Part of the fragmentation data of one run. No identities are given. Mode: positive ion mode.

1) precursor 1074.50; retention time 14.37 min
120.0793 <28>
136.0750 <18>
147.0742 <22>
248.1217 <27>
270.1389 <17>
288.1534 <45>
398.2017 <24>
416.2116 <100>
417.2104 <28>
556.2719 <20>
574.2831 <19>
645.3174 <22>
702.3439 <31>
703.3365 <21>
1059.7281 <18>
1060.0088 <24>
1065.6283 <20>
1066.5054 <20>
1072.3118 <18>
1072.8501 <18>

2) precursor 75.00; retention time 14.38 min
50.0137 <4>
53.0009 <8>
53.0365 <10>
54.0022 <3>
55.0460 <6>
58.0285 <3>
59.0477 <100>
60.0497 <11>
60.0783 <6>
61.0354 <19>
63.9956 <4>
69.0439 <4>
70.0642 <22>
72.0810 <5>

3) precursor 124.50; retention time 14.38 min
55.0520 <13>
57.0692 <23>
58.0640 <71>
59.0487 <51>
59.0727 <26>
60.0439 <10>
61.0280 <8>
65.0371 <23>
66.0421 <9>
67.0511 <12>
70.0650 <16>
72.0786 <25>
73.0645 <26>
74.0612 <8>
77.0369 <15>
79.0536 <22>
81.0658 <8>
84.9559 <11>
86.0614 <9>
89.0608 <15>
91.0528 <10>
92.0555 <8>
93.0550 <28>
95.0330 <10>
100.0771 <8>
103.0534 <17>
107.0711 <14>
108.0789 <18>
109.0149 <9>
114.0905 <13>
118.0581 <8>
118.0838 <100>
119.0839 <10>
120.0796 <14>
121.0282 <22>
122.0990 <20>

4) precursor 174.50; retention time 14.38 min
55.0523 <14>
57.0685 <15>
59.0478 <13>
67.0523 <12>
70.0621 <10>
73.0623 <16>
77.0375 <12>
81.0691 <10>
84.9582 <17>
91.0515 <16>
93.0650 <18>
102.0900 <17>
105.0680 <16>
109.0987 <12>
115.0541 <11>
117.0644 <11>
128.0593 <10>
130.0650 <14>
133.0620 <20>
133.0910 <20>
135.0431 <26>
135.1022 <31>
149.0208 <77>
149.1051 <10>
152.1431 <12>
156.0796 <13>
157.0930 <16>
158.0964 <19>
158.1524 <100>
161.0984 <18>
162.1069 <15>
163.0378 <44>
163.1277 <13>
170.0960 <27>
171.1015 <12>
171.1431 <19>

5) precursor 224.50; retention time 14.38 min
57.0696 <27>
73.0643 <20>
77.0385 <23>
81.0686 <16>
91.0565 <17>
93.0682 <23>
95.0855 <25>
109.1007 <18>
111.1146 <20>
121.0298 <18>
121.0995 <22>
128.0583 <17>
135.0766 <14>
140.9997 <28>
145.1042 <19>
149.0219 <78>
158.0267 <18>
159.0620 <35>
161.0950 <28>
165.0542 <24>
173.0810 <15>
175.1486 <21>
177.0524 <15>
177.1288 <20>
189.1069 <16>
191.0979 <16>
193.1596 <22>
204.1415 <19>
205.1581 <100>
206.1614 <25>
207.1698 <17>
209.1489 <31>
211.1657 <25>
214.0941 <17>
215.1060 <15>
220.1792 <32>

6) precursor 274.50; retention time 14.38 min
57.0698 <4>
149.0244 <100>
150.0276 <15>
171.1396 <9>
201.0494 <5>
205.0876 <8>
256.2670 <4>
256.2983 <6>
270.2815 <3>

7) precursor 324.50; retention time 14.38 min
81.0706 <8>
85.0272 <9>
95.0845 <11>
112.8949 <16>
133.1013 <8>
147.1173 <10>
165.0944 <8>
165.1642 <8>
189.1628 <8>
232.0791 <8>
240.2337 <9>
256.2632 <18>
261.2216 <7>
263.1889 <8>
277.2124 <11>
279.2295 <83>
280.2392 <16>
281.2323 <9>
285.1960 <16>
293.2096 <10>
295.2247 <10>
297.2463 <12>
299.1937 <14>
302.2176 <9>
309.2075 <10>
314.3439 <43>
315.1613 <10>
315.3467 <8>
317.1235 <8>
318.1317 <11>
318.3009 <100>
319.2659 <11>
319.3004 <12>
320.2975 <24>
321.1384 <14>
322.2498 <8>

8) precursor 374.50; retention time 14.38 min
105.0703 <55>
112.8946 <10>
113.0597 <38>
121.0657 <11>
129.0533 <9>
130.0844 <15>
133.0929 <10>
147.0687 <13>
149.0225 <65>
159.1155 <10>
167.0355 <10>
263.1578 <11>
266.9992 <16>
279.1514 <9>
293.2164 <11>
300.2884 <16>
301.2889 <10>
317.2079 <15>
351.1652 <11>
351.1982 <21>
353.2101 <100>
354.2162 <15>
355.0706 <35>
355.2143 <13>
355.2570 <17>
357.2514 <9>
361.2093 <18>
362.3235 <81>
363.3349 <16>
365.1733 <20>
367.1985 <22>
369.2176 <18>
370.2098 <11>
370.3401 <31>
371.1035 <15>
371.3196 <18>

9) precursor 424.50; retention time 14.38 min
105.0693 <17>
112.8959 <6>
113.0589 <12>
121.0641 <12>
147.0646 <7>
201.1628 <6>
267.1227 <12>
295.1012 <9>
321.2583 <11>
339.2638 <12>
355.2625 <9>
373.2711 <7>
387.1797 <53>
388.1881 <9>
393.2864 <10>
403.1375 <7>
406.3524 <6>
407.1907 <7>
407.3489 <6>
409.1619 <52>
409.2624 <7>
410.1757 <12>
410.3134 <7>
411.1705 <10>
413.1612 <13>
413.2819 <8>
414.1508 <7>
414.3015 <100>
415.1936 <6>
415.3003 <32>
416.3125 <20>
417.1822 <13>
418.1983 <6>
419.2464 <7>
421.1970 <7>
421.2643 <7>

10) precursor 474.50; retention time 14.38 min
147.0622 <9>
184.0732 <20>
207.0302 <8>
221.0846 <11>
295.1026 <8>
339.2644 <18>
341.0136 <35>
342.0170 <12>
343.0152 <9>
369.1193 <9>
414.2998 <100>
415.3015 <32>
429.0865 <35>
430.0922 <16>
431.0826 <11>
432.3083 <51>
433.3125 <18>
443.2966 <8>
445.1226 <35>
446.1180 <19>
447.1160 <16>
450.3213 <27>
451.3256 <10>
456.3340 <28>
457.1785 <37>
457.3342 <9>
458.1796 <12>
459.1867 <12>
461.1709 <9>
463.2472 <9>
463.3114 <8>
465.3449 <24>
467.2025 <19>
469.2533 <10>
471.2558 <14>
472.3056 <63>

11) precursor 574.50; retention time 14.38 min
174.8850 <54>
381.2982 <48>
457.1104 <45>
518.3163 <57>
551.3262 <45>
553.2419 <51>
554.2957 <42>
555.3018 <53>
556.0918 <39>
556.3627 <41>
557.2894 <88>
558.2546 <56>
558.4247 <66>
559.2927 <80>
560.2924 <61>
563.3139 <72>
565.2902 <61>
567.3963 <47>
568.3190 <52>
569.2981 <70>
571.2944 <65>
571.3534 <51>
572.4001 <100>

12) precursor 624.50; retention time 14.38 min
147.0659 <10>
221.0828 <20>
266.9960 <15>
281.0517 <14>
355.0692 <64>
356.0687 <21>
357.0667 <12>
383.3344 <12>
559.3652 <13>
601.2842 <24>
603.2905 <10>
605.2953 <14>
607.2371 <10>
608.2463 <11>
609.3489 <19>
610.1783 <100>
610.3977 <10>
611.1826 <60>
612.1835 <28>
612.3041 <13>
613.1838 <19>
613.2986 <30>
613.4381 <9>
614.1792 <17>
614.4062 <15>
615.3143 <9>
615.3753 <13>
615.4451 <10>
616.1962 <10>
617.2866 <12>
617.4711 <16>
620.3762 <11>
621.3031 <9>

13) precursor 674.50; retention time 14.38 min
221.0825 <34>
302.2150 <41>
329.1529 <32>
341.0196 <46>
429.0854 <95>
430.0864 <49>
475.3211 <34>
631.2678 <31>
650.3700 <34>
651.2514 <32>
651.3439 <100>
652.3549 <58>
653.2787 <37>
653.3517 <83>
655.2855 <83>
656.3116 <40>
657.2521 <38>
657.3215 <57>
658.2702 <36>
659.2493 <49>
659.3977 <40>
660.2869 <38>
661.3102 <82>
662.2681 <43>
663.4780 <40>
665.3844 <57>
666.4203 <66>
667.4035 <64>
668.2902 <34>
671.2541 <42>

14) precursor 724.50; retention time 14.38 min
409.1678 <49>
425.1299 <34>
569.0402 <28>
701.2242 <73>
701.3724 <41>
702.3347 <100>
703.3533 <36>
703.4550 <40>
704.3761 <28>
705.3546 <60>
707.3793 <28>
709.3935 <26>
710.3588 <47>
710.9882 <38>
711.3836 <35>
711.4521 <31>
713.3087 <69>
713.4292 <40>
714.3875 <37>
715.3059 <28>
715.3740 <24>
717.2566 <24>
717.3408 <54>
718.2403 <35>
719.3882 <68>
720.3185 <33>
720.4637 <38>
721.3560 <70>
721.4103 <33>
721.4595 <28>
722.4086 <51>

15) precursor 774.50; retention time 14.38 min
120.0797 <45>
136.0785 <25>
147.0782 <26>
416.2204 <49>
670.3834 <25>
737.4688 <31>
754.4003 <40>
754.4835 <33>
754.9937 <37>
756.4749 <45>
758.2177 <100>
758.4246 <43>
759.2427 <33>
759.3992 <55>
760.2119 <54>
762.3843 <26>
763.5246 <30>
764.5203 <44>
765.3040 <27>
766.3728 <31>
767.4097 <36>
768.4050 <39>
768.5093 <29>
769.4717 <41>
771.3961 <45>
772.2828 <45>
772.4444 <30>

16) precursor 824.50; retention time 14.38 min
86.0960 <28>
120.0805 <100>
136.0760 <71>
248.1236 <31>
270.1471 <27>
398.2013 <36>
416.2202 <74>
702.3503 <31>
711.3775 <29>
796.3888 <32>
802.8535 <47>
803.4308 <39>
805.9218 <27>
807.4379 <31>
809.3412 <36>
810.3942 <27>
810.9048 <32>
811.4071 <39>
812.3689 <32>
814.3582 <32>
814.4774 <28>
816.4436 <61>
817.3846 <42>
820.9911 <35>
821.3833 <35>

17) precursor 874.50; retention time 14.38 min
86.0958 <25>
120.0790 <100>
129.1009 <29>
136.0737 <75>
147.0737 <35>
248.1244 <35>
270.1462 <29>
288.1543 <30>
398.1886 <34>
416.2123 <94>
417.2168 <30>
629.3253 <28>
702.3467 <54>
724.3255 <30>
815.4303 <24>
852.5645 <24>
856.5499 <29>
859.3048 <25>
860.3517 <28>
861.4717 <55>
864.7228 <32>
867.2620 <25>
867.9793 <26>
868.3392 <28>
869.0253 <30>
872.4523 <28>
872.9998 <24>

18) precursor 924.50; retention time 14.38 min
86.0948 <21>
120.0803 <85>
136.0750 <52>
147.0761 <27>
248.1247 <42>
288.1532 <36>
398.2061 <18>
416.2166 <100>
556.2735 <24>
574.2782 <24>
619.3161 <18>
626.2899 <19>
684.3384 <19>
702.3506 <43>
703.3483 <22>
815.4345 <21>
900.6656 <20>
902.4858 <37>
903.5051 <19>
908.0862 <19>
910.2825 <18>
913.7720 <18>
915.2278 <21>
915.3936 <21>
915.4944 <41>
917.5627 <20>
917.6564 <18>
918.3486 <19>
919.0153 <24>
919.7569 <27>
920.0397 <28>
920.5269 <39>
921.1395 <20>
921.3216 <24>
921.8220 <22>
924.5026 <24>

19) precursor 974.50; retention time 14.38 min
86.0953 <15>
120.0793 <44>
136.0752 <31>
147.0765 <22>
248.1256 <34>
270.1481 <21>
288.1541 <47>
398.1985 <22>
416.2160 <100>
417.2148 <26>
544.2653 <18>
556.2750 <22>
574.2898 <19>
645.3215 <17>
684.3389 <14>
685.3250 <16>
702.3372 <43>
703.3425 <19>
945.4899 <14>
953.8643 <18>
960.4724 <15>
961.8267 <18>
964.0074 <15>
964.7931 <20>
966.1413 <23>
966.3707 <15>
967.3458 <15>
967.5510 <20>
968.2844 <14>
968.5328 <18>
968.8400 <14>
970.5942 <15>
970.7408 <15>
971.9852 <18>
972.5839 <15>
972.9009 <20>

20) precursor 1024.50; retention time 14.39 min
120.0805 <42>
136.0753 <28>
147.0765 <23>
187.1083 <16>
248.1241 <32>
270.1439 <23>
288.1553 <43>
398.2039 <23>
416.2153 <100>
417.2206 <32>
556.2730 <20>
574.2732 <18>
645.3252 <17>
702.3479 <57>
703.3470 <17>
815.4299 <23>
1007.0012 <16>
1007.6967 <19>
1009.4430 <18>
1017.4328 <23>
1017.9061 <19>
1018.1343 <18>
1019.3094 <16>
1020.3353 <20>
1020.6547 <16>
1021.6152 <19>
1021.9698 <25>
1022.4031 <17>

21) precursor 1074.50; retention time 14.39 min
120.0787 <25>
136.0736 <22>
147.0751 <23>
248.1236 <27>
270.1456 <18>
288.1544 <57>
398.2030 <23>
416.2134 <100>
417.2173 <23>
556.2731 <23>
574.2877 <18>
645.3240 <17>
684.3409 <17>
702.3447 <48>
944.4772 <18>
1056.9807 <19>
1060.5404 <21>

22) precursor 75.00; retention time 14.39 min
50.0154 <5>
53.0007 <7>
53.0364 <9>
55.0552 <5>
56.0461 <5>
58.8686 <9>
59.0478 <100>
60.0832 <6>
61.0272 <3>
69.0418 <17>
70.0636 <10>
72.0415 <3>
72.0797 <8>
73.0651 <4>

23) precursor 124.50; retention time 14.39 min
55.0537 <9>
58.0315 <8>
58.0636 <53>
59.0482 <41>
59.0715 <20>
60.0519 <6>
65.0379 <33>
67.0526 <8>
69.0348 <4>
69.0681 <12>
70.0636 <5>
72.0789 <18>
73.0635 <32>
74.0970 <5>
77.0363 <16>
79.0523 <9>
80.0489 <6>
84.0774 <5>
84.9597 <7>
89.0621 <15>
91.0515 <24>
93.0609 <10>
95.0783 <6>
106.0656 <11>
107.0524 <11>
107.0777 <9>
108.0777 <9>
111.0796 <10>
114.0859 <14>
115.0555 <6>
116.0729 <7>
117.0748 <5>
118.0859 <100>
120.0802 <5>
121.0279 <22>
122.0972 <15>

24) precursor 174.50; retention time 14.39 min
57.0694 <39>
59.0496 <18>
67.0524 <20>
73.0634 <59>
77.0380 <32>
79.0524 <29>
81.0690 <18>
84.9591 <42>
89.0636 <24>
91.0524 <27>
95.0837 <24>
102.0915 <31>
105.0695 <39>
107.0836 <24>
115.0518 <40>
116.0686 <20>
117.0683 <24>
121.0271 <20>
121.0998 <25>
123.1171 <22>
130.0685 <19>
133.0682 <41>
135.0450 <49>
135.1009 <20>
146.0681 <17>
149.0224 <83>
150.0256 <18>
153.1382 <16>
157.0905 <30>
158.1524 <100>
159.0804 <20>
162.1186 <26>
163.0418 <62>
163.1215 <23>
170.0960 <26>
171.1115 <29>

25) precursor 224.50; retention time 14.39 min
55.0546 <16>
57.0682 <19>
73.0651 <17>
77.0372 <14>
81.0688 <14>
91.0527 <16>
95.0863 <16>
117.0701 <15>
119.0853 <14>
121.0269 <22>
121.1023 <14>
129.0686 <25>
133.1007 <20>
135.1158 <15>
141.0011 <26>
145.1030 <20>
149.0226 <99>
149.1301 <15>
158.0273 <20>
159.0654 <31>
165.0546 <19>
173.0811 <15>
175.1480 <32>
177.0529 <18>
177.1288 <16>
193.1612 <19>
205.1599 <100>
206.1639 <30>
207.1693 <30>
209.1571 <14>
216.1470 <15>
217.1056 <21>
219.1768 <21>
220.1810 <30>
221.1797 <18>
222.1098 <15>

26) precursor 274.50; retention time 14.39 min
57.0700 <4>
121.0266 <4>
149.0228 <100>
150.0271 <10>
171.1361 <11>
201.0452 <6>
205.0869 <6>
242.2466 <4>
256.3002 <5>

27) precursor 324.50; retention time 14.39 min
95.0844 <7>
111.1144 <8>
112.8941 <8>
123.1147 <6>
133.0939 <7>
135.1122 <6>
145.1037 <7>
147.1163 <7>
149.1299 <6>
165.1622 <9>
173.1292 <7>
175.1472 <6>
189.1626 <7>
243.2202 <7>
256.2636 <12>
261.2215 <9>
277.2176 <7>
279.2307 <100>
280.2325 <21>
283.1797 <9>
285.1940 <11>
289.1687 <7>
295.2279 <7>
297.2391 <14>
302.2181 <11>
303.2225 <8>
307.1896 <7>
311.2094 <6>
314.3422 <25>
315.1577 <13>
315.3491 <9>
317.1097 <6>
318.2962 <61>
319.1981 <6>
319.2996 <17>
320.2955 <16>

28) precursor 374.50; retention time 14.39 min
105.0697 <56>
106.0706 <9>
113.0583 <34>
121.0639 <16>
129.0528 <12>
149.0222 <44>
150.0272 <8>
167.0334 <11>
263.1751 <7>
266.9979 <12>
327.2157 <11>
337.2210 <9>
339.2152 <13>
351.2053 <10>
353.2087 <100>
354.2123 <19>
355.0694 <15>
355.2045 <16>
356.0716 <7>
357.0714 <8>
357.2903 <8>
359.1726 <8>
361.2213 <13>
362.3238 <66>
363.1555 <10>
363.3254 <17>
364.1166 <7>
365.1765 <8>
365.2878 <8>
367.1861 <9>
369.1987 <13>
370.3404 <11>
371.1090 <11>
371.2226 <14>
371.3288 <20>
372.2563 <8>

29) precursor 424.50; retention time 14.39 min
105.0679 <41>
112.8961 <6>
113.0589 <18>
121.0637 <40>
129.0548 <8>
147.0634 <11>
149.0241 <6>
177.1212 <6>
185.1177 <7>
201.1601 <6>
207.0296 <5>
221.0863 <6>
267.1250 <13>
321.2598 <9>
339.2679 <12>
355.2563 <8>
373.2716 <7>
387.1840 <76>
388.1841 <21>
393.2814 <5>
403.2174 <5>
404.2026 <8>
406.3544 <9>
407.1953 <7>
409.1651 <58>
410.1706 <20>
410.3163 <7>
411.1967 <6>
413.1604 <18>
414.1621 <9>
414.3006 <100>
415.3055 <28>
416.3150 <17>
417.2029 <7>
417.3138 <7>
421.1983 <6>

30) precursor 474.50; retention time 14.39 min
147.0642 <10>
184.0752 <19>
221.0851 <12>
295.1064 <8>
321.2606 <9>
339.2739 <11>
341.0200 <28>
342.0207 <14>
343.0162 <8>
369.1260 <14>
413.2923 <9>
414.3034 <100>
415.3082 <42>
416.3010 <10>
429.0901 <21>
430.0919 <11>
431.0905 <10>
432.3131 <38>
433.3194 <20>
445.1237 <33>
446.1223 <12>
450.3223 <33>
451.2239 <8>
451.3204 <11>
455.2414 <10>
456.3280 <23>
457.1888 <30>
457.3248 <9>
459.1937 <10>
459.2798 <8>
465.3471 <18>
466.3568 <8>
467.1984 <13>
469.2220 <15>
471.2258 <9>
472.3089 <30>

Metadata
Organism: Homo sapiens
Mass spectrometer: TripleTOF 5600+
Study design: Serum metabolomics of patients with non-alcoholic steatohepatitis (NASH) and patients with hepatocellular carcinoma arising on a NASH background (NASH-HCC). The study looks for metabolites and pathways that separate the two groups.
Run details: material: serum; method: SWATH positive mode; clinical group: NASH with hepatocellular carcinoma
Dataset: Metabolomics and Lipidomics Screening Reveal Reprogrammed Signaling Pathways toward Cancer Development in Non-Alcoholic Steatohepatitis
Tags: NASH, HCC, Cancer, Metabolomics
Accession: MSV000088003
